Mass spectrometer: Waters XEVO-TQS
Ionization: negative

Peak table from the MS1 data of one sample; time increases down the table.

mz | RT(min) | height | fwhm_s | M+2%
197.180 | 4.13 | 1.5e6 | 87 | -
120.866 | 4.13 | 9.6e5 | 24 | -
319.072 | 4.13 | 9.4e5 | 16 | -
157.231 | 4.13 | 9.0e5 | 29 | -
240.074 | 4.17 | 2.8e6 | 26 | -
157.039 | 4.17 | 1.7e6 | 50 | -
354.728 | 4.17 | 8.7e5 | 21 | -
200.765 | 4.22 | 1.0e6 | 26 | -
178.934 | 4.26 | 1.0e6 | 21 | -
202.878 | 4.26 | 9.3e5 | 26 | -
95.192 | 4.30 | 2.9e6 | 26 | -
160.368 | 4.30 | 1.1e6 | 24 | -
194.363 | 4.30 | 1.1e6 | 34 | -
200.637 | 4.30 | 1.1e6 | 26 | -
352.936 | 4.30 | 1.0e6 | 63 | -
233.031 | 4.30 | 9.9e5 | 29 | -
235.272 | 4.35 | 1.5e6 | 40 | -
353.128 | 4.35 | 1.5e6 | 34 | -
140.905 | 4.35 | 1.5e6 | 66 | -
283.414 | 4.35 | 8.2e5 | 37 | -
194.684 | 4.39 | 2.7e6 | 45 | -
154.606 | 4.39 | 2.0e6 | 69 | -
254.990 | 4.39 | 1.3e6 | 95 | -
312.478 | 4.39 | 9.3e5 | 26 | -
203.070 | 4.39 | 8.5e5 | 26 | -
208.064 | 4.39 | 7.2e5 | 24 | -
172.532 | 4.44 | 3.4e6 | 47 | -
195.004 | 4.44 | 2.8e6 | 26 | -
201.086 | 4.44 | 2.5e6 | 24 | -
140.713 | 4.44 | 2.3e6 | 21 | -
154.670 | 4.44 | 1.6e6 | 45 | -
196.540 | 4.44 | 7.0e5 | 21 | -
155.118 | 4.48 | 1.8e6 | 24 | -
174.837 | 4.52 | 2.1e6 | 21 | -
154.798 | 4.52 | 1.7e6 | 95 | -
254.926 | 4.52 | 1.7e6 | 66 | -
140.649 | 4.52 | 1.6e6 | 26 | -
179.126 | 4.52 | 1.0e6 | 47 | -
174.965 | 4.52 | 7.5e5 | 26 | -
194.491 | 4.57 | 2.1e6 | 40 | -
141.289 | 4.57 | 1.8e6 | 24 | -
196.860 | 4.57 | 1.7e6 | 24 | -
154.542 | 4.57 | 1.6e6 | 45 | -
166.834 | 4.57 | 1.6e6 | 21 | -
196.796 | 4.57 | 1.4e6 | 34 | -
158.960 | 4.57 | 1.4e6 | 18 | -
119.073 | 4.57 | 1.1e6 | 45 | -
196.476 | 4.57 | 1.1e6 | 21 | -
118.881 | 4.57 | 9.4e5 | 26 | -
166.706 | 4.57 | 8.5e5 | 24 | -
196.732 | 4.57 | 8.1e5 | 26 | -
203.006 | 4.61 | 1.1e6 | 16 | -
175.221 | 4.61 | 9.5e5 | 37 | -
255.310 | 4.61 | 9.0e5 | 71 | -
140.585 | 4.61 | 8.2e5 | 13 | -
59.402 | 4.61 | 7.6e5 | 24 | -
194.748 | 4.66 | 3.7e6 | 26 | -
166.898 | 4.66 | 1.4e6 | 24 | -
158.896 | 4.66 | 1.1e6 | 37 | -
77.073 | 4.66 | 9.8e5 | 47 | -
76.561 | 4.66 | 8.1e5 | 21 | -
95.128 | 4.70 | 3.4e6 | 21 | -
194.555 | 4.70 | 2.6e6 | 50 | -
116.704 | 4.70 | 1.8e6 | 40 | -
338.981 | 4.70 | 1.1e6 | 29 | -
255.502 | 4.70 | 9.1e5 | 37 | -
60.043 | 4.70 | 7.9e5 | 29 | -
198.909 | 4.70 | 6.6e5 | 32 | -
173.236 | 4.74 | 2.3e6 | 24 | -
233.031 | 4.74 | 1.3e6 | 24 | -
283.094 | 4.79 | 1.7e6 | 18 | -
119.265 | 4.79 | 1.4e6 | 18 | -
164.465 | 4.79 | 1.1e6 | 24 | -
178.998 | 4.79 | 1.0e6 | 24 | -
196.604 | 4.79 | 7.7e5 | 13 | -
202.878 | 4.79 | 6.2e5 | 18 | -
284.118 | 4.79 | 6.1e5 | 24 | -
173.044 | 4.83 | 3.7e6 | 42 | -
194.684 | 4.83 | 2.8e6 | 11 | -
155.054 | 4.83 | 2.2e6 | 11 | -
167.282 | 4.83 | 1.1e6 | 16 | -
353.064 | 4.83 | 8.9e5 | 16 | -
125.924 | 4.83 | 8.2e5 | 21 | -
172.468 | 4.88 | 2.5e6 | 50 | -
167.154 | 4.88 | 1.6e6 | 24 | -
232.839 | 4.88 | 1.5e6 | 21 | -
173.364 | 4.88 | 1.2e6 | 66 | -
232.711 | 4.88 | 8.4e5 | 29 | -
96.729 | 4.88 | 7.7e5 | 21 | -
154.862 | 4.92 | 2.7e6 | 29 | -
94.616 | 4.92 | 2.4e6 | 29 | -
166.706 | 4.92 | 1.5e6 | 11 | -
239.305 | 4.92 | 1.3e6 | 24 | -
195.260 | 4.92 | 1.3e6 | 13 | -
254.862 | 4.92 | 1.0e6 | 92 | -
272.787 | 4.92 | 7.3e5 | 18 | -
94.552 | 4.96 | 3.1e6 | 18 | -
254.734 | 4.96 | 1.5e6 | 42 | -
283.222 | 4.96 | 1.1e6 | 71 | -
97.177 | 4.96 | 6.7e5 | 29 | -
